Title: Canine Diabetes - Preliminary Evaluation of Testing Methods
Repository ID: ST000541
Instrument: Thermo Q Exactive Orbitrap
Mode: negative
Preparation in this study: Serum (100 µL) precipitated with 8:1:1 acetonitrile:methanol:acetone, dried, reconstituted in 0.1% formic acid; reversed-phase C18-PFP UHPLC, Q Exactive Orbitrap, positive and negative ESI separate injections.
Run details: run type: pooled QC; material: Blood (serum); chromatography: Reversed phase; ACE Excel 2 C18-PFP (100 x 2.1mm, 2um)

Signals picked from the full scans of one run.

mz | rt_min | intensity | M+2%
186.9173 | 0.59 | 3.9e4 | -
330.8918 | 0.59 | 3.8e4 | -
130.9657 | 0.59 | 3.8e4 | -
401.8664 | 0.59 | 3.8e4 | -
260.8979 | 0.59 | 3.6e4 | -
440.8857 | 0.59 | 3.4e4 | -
434.8697 | 0.60 | 1.3e5 | -
196.9071 | 0.60 | 8.7e4 | -
222.8991 | 0.60 | 7.9e4 | -
270.8831 | 0.60 | 7.9e4 | -
226.9660 | 0.60 | 7.8e4 | -
268.8978 | 0.60 | 7.5e4 | -
242.8934 | 0.60 | 7.0e4 | 69
314.8726 | 0.60 | 6.5e4 | -
156.9297 | 0.60 | 5.8e4 | -
444.8304 | 0.60 | 4.7e4 | -
202.9684 | 0.60 | 4.5e4 | -
200.9201 | 0.60 | 4.2e4 | -
191.9313 | 0.60 | 4.1e4 | -
310.8577 | 0.60 | 4.0e4 | -
221.8005 | 0.60 | 3.3e4 | -
210.9138 | 0.60 | 3.3e4 | -
222.9476 | 0.60 | 1.9e5 | -
180.8997 | 0.60 | 1.3e5 | -
136.9324 | 0.60 | 7.7e4 | -
352.9308 | 0.60 | 6.2e4 | -
144.9444 | 0.60 | 6.2e4 | -
223.7982 | 0.60 | 6.0e4 | -
246.9579 | 0.60 | 5.6e4 | -
228.9407 | 0.60 | 5.2e4 | -
388.8744 | 0.60 | 5.0e4 | -
314.8889 | 0.60 | 4.6e4 | -
286.9341 | 0.60 | 4.6e4 | -
244.9291 | 0.60 | 4.4e4 | -
359.8786 | 0.60 | 4.3e4 | -
234.7613 | 0.60 | 4.1e4 | -
182.8964 | 0.60 | 3.9e4 | -
274.9031 | 0.60 | 3.5e4 | -
230.7662 | 0.60 | 3.5e4 | -
384.8761 | 0.60 | 3.4e4 | -
418.9035 | 0.60 | 1.8e5 | -
88.9653 | 0.60 | 1.6e5 | -
138.8602 | 0.60 | 8.0e4 | -
252.9064 | 0.60 | 4.9e4 | -
88.9663 | 0.61 | 1.3e5 | -
291.0518 | 0.62 | 4.5e4 | -
402.9286 | 0.62 | 1.5e5 | -
172.8679 | 0.62 | 1.1e5 | -
328.9070 | 0.62 | 9.0e4 | -
126.8811 | 0.62 | 8.6e4 | -
268.9422 | 0.62 | 8.5e4 | -
128.8782 | 0.62 | 5.9e4 | -
310.9321 | 0.62 | 5.4e4 | -
124.9837 | 0.62 | 4.1e4 | -
308.9154 | 0.62 | 3.8e4 | -
238.9109 | 0.62 | 3.4e4 | -
224.9538 | 0.62 | 2.2e5 | -
123.9021 | 0.62 | 1.9e5 | -
294.9567 | 0.62 | 1.6e5 | -
170.8709 | 0.62 | 1.5e5 | -
130.9729 | 0.62 | 1.4e5 | -
292.9416 | 0.62 | 1.1e5 | -
276.9675 | 0.62 | 1.1e5 | -
148.9833 | 0.62 | 9.0e4 | -
229.0802 | 0.62 | 8.9e4 | -
210.9922 | 0.62 | 6.7e4 | -
324.9129 | 0.62 | 6.7e4 | -
324.9633 | 0.62 | 6.4e4 | -
424.9131 | 0.62 | 6.0e4 | -
161.8675 | 0.62 | 5.2e4 | -
216.9404 | 0.62 | 4.9e4 | -
159.8704 | 0.62 | 4.6e4 | -
130.9922 | 0.62 | 4.5e4 | -
202.9965 | 0.62 | 4.3e4 | -
254.9549 | 0.62 | 4.0e4 | -
298.9432 | 0.62 | 3.6e4 | -
225.9687 | 0.62 | 3.6e4 | -
127.8975 | 0.62 | 3.4e4 | -
213.1069 | 0.63 | 2.1e5 | -
252.9791 | 0.63 | 1.9e5 | -
278.9829 | 0.63 | 1.5e5 | -
408.9461 | 0.63 | 1.1e5 | -
122.9913 | 0.63 | 1.0e5 | -
132.9950 | 0.63 | 9.5e4 | -
274.9606 | 0.63 | 8.7e4 | -
318.9514 | 0.63 | 8.4e4 | -
344.9545 | 0.63 | 7.6e4 | -
230.9971 | 0.63 | 5.8e4 | -
362.9439 | 0.63 | 5.7e4 | -
328.9815 | 0.63 | 5.2e4 | -
295.9686 | 0.63 | 5.0e4 | -
204.9687 | 0.63 | 4.8e4 | -
281.0942 | 0.63 | 4.6e4 | -
182.9211 | 0.63 | 4.1e4 | -
192.0036 | 0.63 | 4.1e4 | -
430.9280 | 0.63 | 3.9e4 | -
272.9561 | 0.63 | 3.8e4 | -
161.9827 | 0.63 | 3.6e4 | -
413.9540 | 0.63 | 3.5e4 | -
360.9282 | 0.63 | 3.4e4 | -
392.9724 | 0.63 | 2.3e5 | -
310.9993 | 0.63 | 2.3e5 | -
346.9699 | 0.63 | 1.0e5 | -
206.9840 | 0.63 | 1.0e5 | -
155.0287 | 0.63 | 9.8e4 | -
397.9797 | 0.63 | 9.3e4 | -
330.9973 | 0.63 | 9.2e4 | -
265.1204 | 0.63 | 8.9e4 | -
308.9887 | 0.63 | 8.4e4 | -
241.0087 | 0.63 | 8.2e4 | -
326.9733 | 0.63 | 8.0e4 | -
256.9821 | 0.63 | 7.5e4 | -
314.9972 | 0.63 | 5.8e4 | -
450.9987 | 0.63 | 5.6e4 | -
370.9648 | 0.63 | 5.0e4 | -
317.1343 | 0.63 | 4.8e4 | -
257.9860 | 0.63 | 4.8e4 | -
180.9234 | 0.63 | 4.8e4 | -
503.0119 | 0.63 | 4.7e4 | -
218.9945 | 0.63 | 4.3e4 | -
330.9711 | 0.63 | 4.0e4 | -
391.9715 | 0.63 | 3.8e4 | -
274.9727 | 0.63 | 3.6e4 | -
333.1081 | 0.63 | 3.3e4 | -
213.9968 | 0.63 | 1.7e5 | -
414.9552 | 0.63 | 1.6e5 | -
125.8999 | 0.63 | 1.3e5 | -
332.9831 | 0.63 | 1.1e5 | -
360.9988 | 0.63 | 9.2e4 | -
316.0080 | 0.63 | 8.4e4 | -
142.0051 | 0.63 | 6.6e4 | -
264.9953 | 0.63 | 6.5e4 | -
298.9586 | 0.63 | 6.3e4 | -
437.0094 | 0.63 | 6.3e4 | -
301.9764 | 0.63 | 6.2e4 | -
309.9992 | 0.63 | 5.8e4 | -
426.9728 | 0.63 | 5.1e4 | -
410.9991 | 0.63 | 4.8e4 | -
376.9735 | 0.63 | 4.6e4 | -
171.0287 | 0.63 | 4.6e4 | -
222.9577 | 0.63 | 4.1e4 | -
518.9854 | 0.63 | 4.0e4 | -
386.0108 | 0.63 | 4.0e4 | -
207.0047 | 0.63 | 3.9e4 | -
369.1479 | 0.63 | 3.8e4 | -
466.9717 | 0.63 | 3.7e4 | -
317.0088 | 0.64 | 2.1e5 | -
334.9980 | 0.64 | 1.6e5 | -
494.9844 | 0.64 | 9.1e4 | -
559.0286 | 0.64 | 8.9e4 | -
258.9983 | 0.64 | 8.3e4 | -
415.0399 | 0.64 | 6.4e4 | -
402.9859 | 0.64 | 5.3e4 | -
510.9579 | 0.64 | 4.9e4 | -
152.0177 | 0.64 | 4.2e4 | -
506.0086 | 0.64 | 4.1e4 | -
432.9803 | 0.64 | 4.0e4 | -
379.0002 | 0.64 | 4.0e4 | -
382.9814 | 0.64 | 3.6e4 | -
516.9667 | 0.64 | 3.5e4 | -
627.0177 | 0.64 | 3.5e4 | -
350.9726 | 0.64 | 3.4e4 | -
369.0219 | 0.64 | 1.4e5 | -
387.0104 | 0.64 | 1.2e5 | -
384.9959 | 0.64 | 9.1e4 | -
507.0118 | 0.64 | 7.9e4 | -
114.9898 | 0.64 | 5.0e4 | -
175.0047 | 0.64 | 4.3e4 | -
471.0351 | 0.64 | 4.2e4 | -
431.0134 | 0.64 | 3.7e4 | -
452.9840 | 0.64 | 3.6e4 | -
697.0166 | 0.64 | 3.3e4 | -
163.9984 | 0.64 | 2.0e5 | -
114.9363 | 0.64 | 1.4e5 | -
421.0351 | 0.64 | 1.0e5 | -
438.0244 | 0.64 | 7.6e4 | -
542.0513 | 0.64 | 6.6e4 | -
594.0662 | 0.64 | 6.5e4 | -
351.9872 | 0.64 | 5.8e4 | -
488.0212 | 0.64 | 4.5e4 | -
434.9950 | 0.64 | 4.3e4 | -
197.0219 | 0.64 | 3.7e4 | -
283.9999 | 0.65 | 2.3e5 | -
300.9742 | 0.65 | 2.1e5 | -
525.0029 | 0.65 | 1.7e5 | -
665.0688 | 0.65 | 1.6e5 | -
439.0241 | 0.65 | 1.6e5 | -
491.0406 | 0.65 | 1.4e5 | -
113.9890 | 0.65 | 1.2e5 | -
370.0377 | 0.65 | 1.0e5 | -
769.0975 | 0.65 | 9.3e4 | -
248.9603 | 0.65 | 9.0e4 | -
768.0946 | 0.65 | 8.8e4 | -
404.0028 | 0.65 | 8.4e4 | -
231.9859 | 0.65 | 8.1e4 | -
611.0435 | 0.65 | 7.6e4 | -
281.9836 | 0.65 | 6.9e4 | -
524.0020 | 0.65 | 6.2e4 | -
578.0928 | 0.65 | 6.1e4 | -
500.9936 | 0.65 | 6.0e4 | -
116.9345 | 0.65 | 5.9e4 | -
646.0806 | 0.65 | 5.8e4 | -
541.0404 | 0.65 | 4.9e4 | -
732.0571 | 0.65 | 4.8e4 | -
288.0068 | 0.65 | 4.5e4 | -
714.0682 | 0.65 | 4.1e4 | -
592.9907 | 0.65 | 4.1e4 | -
593.0552 | 0.65 | 3.9e4 | -
708.0931 | 0.65 | 3.8e4 | -
871.1162 | 0.65 | 3.8e4 | -
575.0030 | 0.65 | 3.7e4 | -
662.0549 | 0.65 | 3.7e4 | -
803.1295 | 0.65 | 3.6e4 | -
613.0555 | 0.65 | 2.5e5 | -
649.0962 | 0.65 | 2.5e5 | -
596.0810 | 0.65 | 2.4e5 | -
371.0365 | 0.65 | 2.0e5 | -
648.0943 | 0.65 | 2.0e5 | -
633.1226 | 0.65 | 1.9e5 | -
701.1101 | 0.65 | 1.8e5 | -
508.0276 | 0.65 | 1.7e5 | -
612.0538 | 0.65 | 1.5e5 | -
456.0155 | 0.65 | 1.4e5 | -
577.0165 | 0.65 | 1.3e5 | -
717.0805 | 0.65 | 1.3e5 | -
629.0299 | 0.65 | 1.1e5 | -
472.9899 | 0.65 | 1.1e5 | -
681.0414 | 0.65 | 9.0e4 | -
490.0371 | 0.65 | 8.9e4 | -
147.0232 | 0.65 | 8.4e4 | -
454.9987 | 0.65 | 8.1e4 | -
420.9759 | 0.65 | 7.8e4 | -
699.1012 | 0.65 | 7.3e4 | -
128.9597 | 0.65 | 7.1e4 | -
821.1097 | 0.65 | 6.9e4 | -
837.0856 | 0.65 | 6.2e4 | -
751.1150 | 0.65 | 6.0e4 | -
680.0400 | 0.65 | 5.7e4 | -
760.6093 | 0.65 | 5.6e4 | -
742.0895 | 0.65 | 5.2e4 | -
682.5898 | 0.65 | 5.0e4 | -
726.1157 | 0.65 | 4.7e4 | -
645.0047 | 0.65 | 4.4e4 | -
525.0675 | 0.65 | 4.2e4 | -
794.1012 | 0.65 | 4.0e4 | -
779.1306 | 0.65 | 4.0e4 | -
679.0317 | 0.65 | 4.0e4 | -
610.0407 | 0.65 | 3.7e4 | -
512.1203 | 0.65 | 2.5e5 | -
580.1073 | 0.65 | 2.4e5 | -
423.0514 | 0.65 | 1.7e5 | -
302.0504 | 0.65 | 1.7e5 | -
560.0410 | 0.65 | 1.6e5 | -
527.0841 | 0.65 | 1.6e5 | -
632.1215 | 0.65 | 1.4e5 | -
700.1088 | 0.65 | 1.3e5 | -
543.0563 | 0.65 | 1.3e5 | -
407.0925 | 0.65 | 1.3e5 | -
579.0994 | 0.65 | 1.2e5 | -
595.0716 | 0.65 | 1.2e5 | -
564.1337 | 0.65 | 1.1e5 | -
664.0674 | 0.65 | 1.1e5 | -
716.0819 | 0.65 | 1.1e5 | -
753.1242 | 0.65 | 1.1e5 | -
422.0504 | 0.65 | 1.1e5 | -
319.0401 | 0.65 | 1.0e5 | -
647.0865 | 0.65 | 9.6e4 | -
733.0567 | 0.65 | 8.4e4 | -
140.0177 | 0.65 | 7.2e4 | -
805.1385 | 0.65 | 6.8e4 | -
576.0148 | 0.65 | 6.7e4 | -
663.0574 | 0.65 | 6.5e4 | -
820.1087 | 0.65 | 6.1e4 | -
767.0882 | 0.65 | 6.0e4 | -
737.1517 | 0.65 | 5.9e4 | -
628.0283 | 0.65 | 5.8e4 | -
715.0745 | 0.65 | 5.7e4 | -
736.1477 | 0.65 | 5.5e4 | -
121.0298 | 0.65 | 5.5e4 | -
363.0260 | 0.65 | 5.3e4 | -
856.1486 | 0.65 | 5.2e4 | -
399.0672 | 0.65 | 5.1e4 | -
784.0701 | 0.65 | 5.1e4 | -
785.0698 | 0.65 | 5.1e4 | -
458.0917 | 0.65 | 5.0e4 | -
368.9620 | 0.65 | 5.0e4 | -
836.0821 | 0.65 | 4.9e4 | -
924.1331 | 0.65 | 4.9e4 | -
786.6163 | 0.65 | 4.6e4 | -
788.1614 | 0.65 | 4.6e4 | -
540.9770 | 0.65 | 4.1e4 | -
734.6031 | 0.65 | 4.1e4 | -
645.0713 | 0.65 | 4.0e4 | -
303.0653 | 0.66 | 2.5e5 | -
475.0699 | 0.66 | 1.7e5 | -
355.0794 | 0.66 | 1.4e5 | -
565.1350 | 0.66 | 1.4e5 | -
685.1367 | 0.66 | 1.2e5 | -
318.0244 | 0.66 | 1.1e5 | -
752.1225 | 0.66 | 1.0e5 | -
474.0640 | 0.66 | 9.1e4 | -
371.0551 | 0.66 | 7.9e4 | -
526.0784 | 0.66 | 7.5e4 | -
616.1483 | 0.66 | 7.2e4 | -
674.1005 | 0.66 | 5.0e4 | -
683.1291 | 0.66 | 4.8e4 | -
698.0935 | 0.66 | 4.6e4 | -
467.0541 | 0.66 | 4.4e4 | -
666.6153 | 0.66 | 4.2e4 | -
766.0828 | 0.66 | 4.1e4 | -
630.1092 | 0.66 | 3.6e4 | -
483.0266 | 0.66 | 3.4e4 | -
219.0171 | 0.66 | 9.4e4 | -
684.1360 | 0.66 | 8.4e4 | -
511.1129 | 0.66 | 8.0e4 | -
804.1355 | 0.66 | 7.6e4 | -
617.1481 | 0.66 | 6.8e4 | -
347.0529 | 0.66 | 5.9e4 | -
872.1250 | 0.66 | 5.8e4 | -
727.1176 | 0.66 | 5.3e4 | -
563.1264 | 0.66 | 5.2e4 | -
510.1059 | 0.66 | 4.8e4 | -
692.6222 | 0.66 | 4.6e4 | -
819.1006 | 0.66 | 4.6e4 | -
459.1029 | 0.67 | 1.2e5 | -
406.0764 | 0.67 | 1.1e5 | -
407.0773 | 0.67 | 9.7e4 | -
631.1161 | 0.67 | 7.8e4 | -
352.0483 | 0.67 | 7.1e4 | -
227.0538 | 0.67 | 6.9e4 | -
473.0491 | 0.67 | 6.7e4 | -
489.0246 | 0.67 | 6.5e4 | -
367.0067 | 0.67 | 6.0e4 | -
368.0216 | 0.67 | 6.0e4 | -
419.0202 | 0.67 | 5.6e4 | -
582.1122 | 0.67 | 4.9e4 | -
293.0113 | 0.67 | 4.4e4 | -
472.0485 | 0.67 | 4.0e4 | -
333.9977 | 0.67 | 3.5e4 | -
242.0241 | 0.67 | 3.4e4 | -
355.0632 | 0.67 | 1.4e5 | -
249.0355 | 0.67 | 1.4e5 | -
175.0400 | 0.67 | 1.1e5 | -
294.0254 | 0.67 | 9.1e4 | -
197.0079 | 0.67 | 6.9e4 | -
362.1171 | 0.67 | 6.6e4 | -
404.0615 | 0.67 | 5.1e4 | -
435.0248 | 0.67 | 4.1e4 | -
499.9926 | 0.67 | 3.9e4 | -
279.0674 | 0.67 | 3.6e4 | -
301.0351 | 0.67 | 2.3e5 | -
191.0103 | 0.67 | 1.4e5 | -
242.0130 | 0.67 | 1.3e5 | -
353.0480 | 0.67 | 1.2e5 | -
382.0059 | 0.67 | 1.1e5 | -
479.0108 | 0.67 | 8.7e4 | -
300.0346 | 0.67 | 8.6e4 | -
354.0635 | 0.67 | 8.4e4 | -
405.0606 | 0.67 | 8.3e4 | -
485.0201 | 0.67 | 6.6e4 | -
196.0074 | 0.67 | 6.5e4 | -
420.0352 | 0.67 | 5.8e4 | -
428.1460 | 0.67 | 4.9e4 | -
484.0188 | 0.67 | 4.9e4 | -
193.0070 | 0.67 | 4.6e4 | -
478.0100 | 0.67 | 3.6e4 | -
295.0263 | 0.68 | 2.5e5 | -
339.0170 | 0.68 | 1.7e5 | -
243.0249 | 0.68 | 1.1e5 | -
324.1188 | 0.68 | 9.8e4 | -
258.0894 | 0.68 | 9.0e4 | -
310.1028 | 0.68 | 8.7e4 | -
376.1329 | 0.68 | 8.3e4 | -
345.0246 | 0.68 | 7.9e4 | -
192.0145 | 0.68 | 6.3e4 | -
340.0925 | 0.68 | 4.7e4 | -
414.1306 | 0.68 | 4.5e4 | -
380.0786 | 0.68 | 4.4e4 | -
417.0061 | 0.68 | 4.2e4 | -
401.0647 | 0.68 | 4.1e4 | -
344.0234 | 0.68 | 4.0e4 | -
155.0287 | 0.68 | 1.6e5 | -
140.0009 | 0.68 | 1.6e5 | -
114.0020 | 0.68 | 1.4e5 | -
272.1054 | 0.68 | 1.3e5 | -
241.0104 | 0.68 | 1.1e5 | -
212.0842 | 0.68 | 9.0e4 | -
178.0344 | 0.68 | 7.4e4 | -
125.0068 | 0.68 | 7.4e4 | -
168.9966 | 0.68 | 6.0e4 | -
236.0043 | 0.68 | 5.4e4 | -
312.0902 | 0.68 | 5.3e4 | -
154.9703 | 0.68 | 4.5e4 | -
392.1064 | 0.68 | 3.6e4 | -
417.0391 | 0.68 | 3.5e4 | -
279.0820 | 0.68 | 1.9e5 | -
103.0147 | 0.68 | 1.8e5 | -
297.0382 | 0.68 | 1.5e5 | -
189.9990 | 0.68 | 1.4e5 | -
260.0763 | 0.68 | 1.1e5 | -
